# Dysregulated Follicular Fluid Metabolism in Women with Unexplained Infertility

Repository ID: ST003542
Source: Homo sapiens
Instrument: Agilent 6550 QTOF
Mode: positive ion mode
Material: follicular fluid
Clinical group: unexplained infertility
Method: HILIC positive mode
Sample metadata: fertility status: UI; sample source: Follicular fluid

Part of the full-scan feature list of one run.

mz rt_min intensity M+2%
371.2160 16.34 1.9e3 -
432.1905 16.34 1.7e3 -
104.9990 16.38 5.3e3 -
496.2733 16.38 3.2e3 -
347.1399 16.44 5.6e3 -
305.0676 16.44 2.5e3 -
205.0839 16.51 6.7e3 -
202.2154 16.51 3.2e3 -
244.2246 16.51 3.1e3 -
339.1620 16.51 2.9e3 -
520.3254 16.51 2.7e3 -
480.2794 16.51 2.4e3 -
356.3492 16.56 6.9e3 -
291.1927 16.56 4.9e3 -
300.2870 16.56 4.4e3 -
486.2879 16.56 4.2e3 -
362.2095 16.56 3.6e3 -
318.2969 16.56 3.0e3 -
607.2605 16.56 2.6e3 -
545.2793 16.56 2.5e3 -
596.3947 16.62 5.4e3 -
314.3388 16.62 5.4e3 -
254.2455 16.62 5.1e3 -
542.3496 16.62 4.6e3 -
263.0734 16.62 3.3e3 -
167.0330 16.69 7.0e3 -
600.3541 16.69 4.8e3 -
312.3597 16.69 4.5e3 -
293.1718 16.69 3.6e3 -
427.3864 16.69 2.9e3 -
550.3424 16.69 2.6e3 -
115.0520 16.69 2.6e3 -
135.0457 16.74 4.3e3 -
307.1869 16.74 3.3e3 -
263.8817 16.74 2.9e3 -
483.3662 16.80 6.6e3 -
481.3104 16.80 3.5e3 -
339.1905 16.80 3.3e3 -
572.3222 16.80 2.9e3 -
319.0449 16.80 2.8e3 -
563.2814 16.80 2.2e3 -
749.5099 16.87 6.8e3 -
591.4164 16.87 5.9e3 -
500.2660 16.87 3.6e3 -
625.3713 16.87 3.2e3 -
456.2428 16.87 3.0e3 -
403.1974 16.92 3.6e3 -
281.2928 16.92 3.3e3 -
572.4830 16.99 6.1e3 -
811.6607 16.99 5.4e3 -
317.1123 16.99 4.7e3 -
495.2628 16.99 4.5e3 -
785.6442 16.99 3.9e3 -
568.3585 16.99 3.5e3 -
310.3078 16.99 2.8e3 -
434.2104 16.99 2.4e3 -
449.2497 16.99 2.2e3 -
383.3160 17.06 5.3e3 -
304.0797 17.06 3.4e3 -
474.2401 17.06 2.7e3 -
251.0814 17.06 2.6e3 -
481.2486 17.06 2.5e3 -
334.1402 17.06 2.2e3 -
801.6769 17.12 5.7e3 -
267.1254 17.12 2.6e3 -
344.1253 17.12 2.5e3 -
306.1133 17.12 2.2e3 -
654.5615 17.18 4.6e3 -
686.5527 17.18 3.2e3 -
376.1865 17.18 3.0e3 -
550.6235 17.18 2.5e3 -
439.3750 17.26 5.4e3 -
728.5981 17.26 4.3e3 -
579.5293 17.26 3.6e3 -
700.5682 17.26 3.6e3 -
384.7690 17.26 3.6e3 -
485.3544 17.26 3.4e3 -
323.1631 17.26 3.2e3 -
411.3433 17.26 3.0e3 -
348.1911 17.26 2.4e3 -
353.2629 17.26 2.3e3 -
438.2051 17.26 2.3e3 -
265.0008 17.26 2.2e3 -
243.1430 17.26 2.0e3 -
381.2946 17.31 6.4e3 -
243.1810 17.31 5.0e3 -
742.6163 17.31 4.4e3 -
475.2930 17.31 4.0e3 -
349.1579 17.31 2.6e3 -
363.1727 17.31 2.5e3 -
467.4054 17.38 5.1e3 -
346.1749 17.38 3.5e3 -
784.6584 17.38 3.4e3 -
268.1159 17.38 3.3e3 -
129.0355 17.38 2.1e3 -
113.0040 17.38 2.0e3 -
752.6687 17.45 6.5e3 -
495.4361 17.45 5.5e3 -
790.6822 17.45 5.0e3 -
842.7026 17.45 4.1e3 -
870.7376 17.51 7.1e3 -
844.7295 17.51 5.0e3 -
521.4519 17.51 4.5e3 -
509.4522 17.51 3.5e3 -
549.4829 17.58 7.0e3 -
860.7621 17.58 6.7e3 -
537.4832 17.58 5.5e3 -
575.4980 17.58 5.0e3 -
601.5147 17.58 4.6e3 -
419.0836 17.58 3.6e3 -
603.5289 17.65 4.5e3 -
331.2814 17.65 4.1e3 -
114.0906 17.71 5.7e3 -
281.1386 17.71 3.2e3 -
866.8029 17.71 2.9e3 -
144.9806 17.71 2.3e3 -
550.6236 17.78 1.9e3 -
713.0613 17.85 2.6e3 -
801.1395 17.93 2.5e3 -
711.0642 18.01 1.9e3 -
682.4866 18.01 1.0e3 -
715.0584 18.09 1.8e3 -
323.1968 18.09 1.5e3 -
203.1815 18.09 1.4e3 -
685.6110 18.09 1.3e3 -
615.9521 18.16 1.6e3 -
129.0356 18.16 1.4e3 -
659.5041 18.16 1.4e3 -
151.0947 18.16 1.4e3 -
354.0856 18.16 1.3e3 -
478.2311 18.16 1.2e3 -
251.1157 18.24 2.5e3 -
503.3130 18.24 1.3e3 -
340.3497 18.24 1.3e3 -
200.2353 18.32 3.3e3 -
200.0926 18.32 2.8e3 -
749.5104 18.32 1.7e3 -
145.1319 18.32 1.4e3 -
113.0698 18.32 1.1e3 -
444.0533 18.39 1.5e3 -
101.0706 18.47 1.4e3 -
681.9911 18.47 1.4e3 -
161.1346 18.55 1.6e3 -
265.1746 18.55 1.4e3 -
108.0431 18.55 1.3e3 -
300.2874 18.55 1.3e3 -
312.3596 18.62 1.9e3 -
797.5386 18.70 1.2e3 -
521.3317 18.77 1.4e3 -
380.3338 18.77 1.3e3 -
198.1222 18.77 1.2e3 -
357.2963 18.77 1.2e3 -
577.8641 18.77 1.1e3 -
212.1569 18.84 1.4e3 -
234.0780 18.84 1.3e3 -
145.0303 18.84 1.2e3 -
340.1909 18.92 1.6e3 -
555.8509 18.92 1.4e3 -
475.2674 19.00 2.0e3 -
111.0897 19.00 1.4e3 -
482.2597 19.00 1.3e3 -
478.2304 19.00 1.3e3 -
129.0356 19.00 1.3e3 -
214.0923 19.00 1.2e3 -
573.4634 19.07 1.5e3 -
533.8384 19.15 1.5e3 -
286.3084 19.15 1.4e3 -
154.1322 19.15 1.3e3 -
549.9135 19.15 1.2e3 -
685.6096 19.15 1.2e3 -
281.2930 19.22 1.8e3 -
123.0910 19.22 1.8e3 -
307.1299 19.22 1.7e3 -
541.5338 19.22 1.4e3 -
256.2975 19.22 1.2e3 -
133.0815 19.30 1.8e3 -
113.0698 19.30 1.4e3 -
244.2250 19.30 1.4e3 -
317.1119 19.37 2.0e3 -
577.8643 19.37 1.3e3 -
257.1586 19.45 1.4e3 -
532.3817 19.52 6.7e3 -
133.0746 19.52 1.7e3 -
235.2012 19.52 1.5e3 -
401.1818 19.60 1.4e3 -
316.2820 19.67 1.7e3 -
101.0705 19.67 1.3e3 -
305.3008 19.75 2.1e3 -
243.1117 19.75 1.4e3 -
764.5668 19.75 1.4e3 -
214.2508 19.82 1.4e3 -
214.0909 19.82 1.2e3 -
849.7655 19.82 1.1e3 -
495.2621 19.90 1.4e3 -
766.6820 19.90 1.3e3 -
836.7613 19.90 1.2e3 -
601.4629 19.98 1.1e3 -
244.1142 20.05 1.6e3 -
555.8515 20.05 1.5e3 -
711.4935 20.05 1.2e3 -
357.2965 20.05 1.2e3 -
110.0595 20.12 2.0e3 -
125.0913 20.12 1.7e3 -
533.8387 20.12 1.5e3 -
133.0784 20.20 2.0e3 -
483.4032 20.20 1.4e3 -
696.4333 20.20 1.4e3 -
901.7961 20.20 1.2e3 -
434.7772 20.27 2.0e3 -
180.1113 20.27 1.3e3 -
225.1691 20.27 1.2e3 -
637.9651 20.35 1.7e3 -
217.1008 20.35 1.7e3 -
151.0944 20.35 1.3e3 -
724.5099 20.35 1.3e3 -
202.2148 20.35 1.3e3 -
336.3209 20.42 1.8e3 -
111.0897 20.42 1.3e3 -
445.2088 20.42 1.3e3 -
736.5362 20.50 1.5e3 -
388.1455 20.50 1.4e3 -
226.2144 20.57 1.8e3 -
202.1096 20.64 1.3e3 -
704.0038 20.64 1.3e3 -
815.6913 20.71 1.6e3 -
495.2628 20.71 1.4e3 -
219.1025 20.71 1.3e3 -
277.1144 20.79 2.4e3 -
133.0750 20.79 2.2e3 -
139.0232 20.79 1.8e3 -
746.5533 20.79 1.6e3 -
659.5054 20.79 1.6e3 -
616.4602 20.79 1.6e3 -
137.0079 20.86 2.4e3 -
452.2501 20.86 1.9e3 -
659.9785 20.86 1.6e3 -
112.0488 20.86 1.6e3 -
552.4951 20.86 1.5e3 -
447.1287 20.86 1.4e3 -
154.1323 20.86 1.4e3 -
340.1916 20.86 1.3e3 -
129.0356 20.93 1.7e3 -
340.3499 20.93 1.4e3 -
466.2657 20.93 1.3e3 -
136.0850 21.00 1.9e3 -
725.5149 21.00 1.8e3 -
597.5919 21.00 1.7e3 -
901.7956 21.00 1.5e3 -
214.0930 21.00 1.5e3 -
756.6280 21.00 1.5e3 -
234.0780 21.00 1.4e3 -
335.1810 21.00 1.3e3 -
317.2123 21.07 2.0e3 -
268.0118 21.13 3.0e3 -
607.2601 21.13 2.0e3 -
303.3053 21.13 1.4e3 -
310.9228 21.21 6.4e3 -
294.9490 21.21 4.6e3 -
859.2544 21.21 4.2e3 -
732.5410 21.21 1.6e3 -
545.4558 21.21 1.6e3 -
682.4862 21.21 1.5e3 -
133.0780 21.27 2.3e3 -
527.4286 21.35 1.8e3 -
207.1226 21.35 1.8e3 -
629.5490 21.35 1.7e3 -
557.4410 21.35 1.7e3 -
852.7897 21.35 1.7e3 -
145.0971 21.35 1.6e3 -
219.0847 21.35 1.4e3 -
266.1064 21.40 2.9e3 -
380.3340 21.40 2.9e3 -
408.3647 21.40 2.4e3 -
413.3222 21.40 2.0e3 -
573.4629 21.40 2.0e3 -
340.1903 21.40 1.8e3 -
849.7654 21.40 1.8e3 -
400.3029 21.40 1.8e3 -
897.7632 21.40 1.7e3 -
200.2350 21.40 1.4e3 -
414.4024 21.50 2.1e3 -
268.2615 21.50 1.9e3 -
337.1542 21.50 1.7e3 -
834.7463 21.50 1.7e3 -
228.2298 21.50 1.6e3 -
407.2274 21.50 1.6e3 -
795.7187 21.50 1.6e3 -
300.2865 21.50 1.4e3 -
327.0975 21.56 4.6e3 -
278.0435 21.56 1.7e3 -
202.2252 21.64 5.3e3 -
387.1334 21.64 3.7e3 -
115.0863 21.64 1.7e3 -
728.5901 21.64 1.5e3 -
809.7343 21.64 1.5e3 -
336.3210 21.69 1.6e3 -
537.3025 21.69 1.6e3 -
532.3967 21.80 6.8e3 -
373.1190 21.80 3.8e3 -
357.1453 21.80 3.2e3 -
389.0924 21.80 2.3e3 -
747.5291 21.80 1.6e3 -
606.4712 21.94 7.1e3 -
401.1492 21.94 2.9e3 -
385.1772 21.94 2.8e3 -
592.4546 21.94 2.3e3 -
503.3109 21.94 1.6e3 -
628.4536 22.00 2.3e3 -
620.4863 22.00 2.2e3 -
243.1385 22.00 2.2e3 -
113.0040 22.00 1.7e3 -
545.4556 22.00 1.6e3 -
371.1601 22.10 3.1e3 -
179.0581 22.10 1.8e3 -
115.1225 22.10 1.8e3 -
448.2547 22.10 1.7e3 -
110.0590 22.10 1.5e3 -
215.1478 22.10 1.5e3 -
216.1327 22.39 1.7e3 -
115.0869 22.45 1.7e3 -
226.1777 22.45 1.7e3 -
523.2862 22.45 1.4e3 -
423.2706 22.53 1.6e3 -
200.2351 22.59 1.8e3 -
101.0702 22.70 1.8e3 -
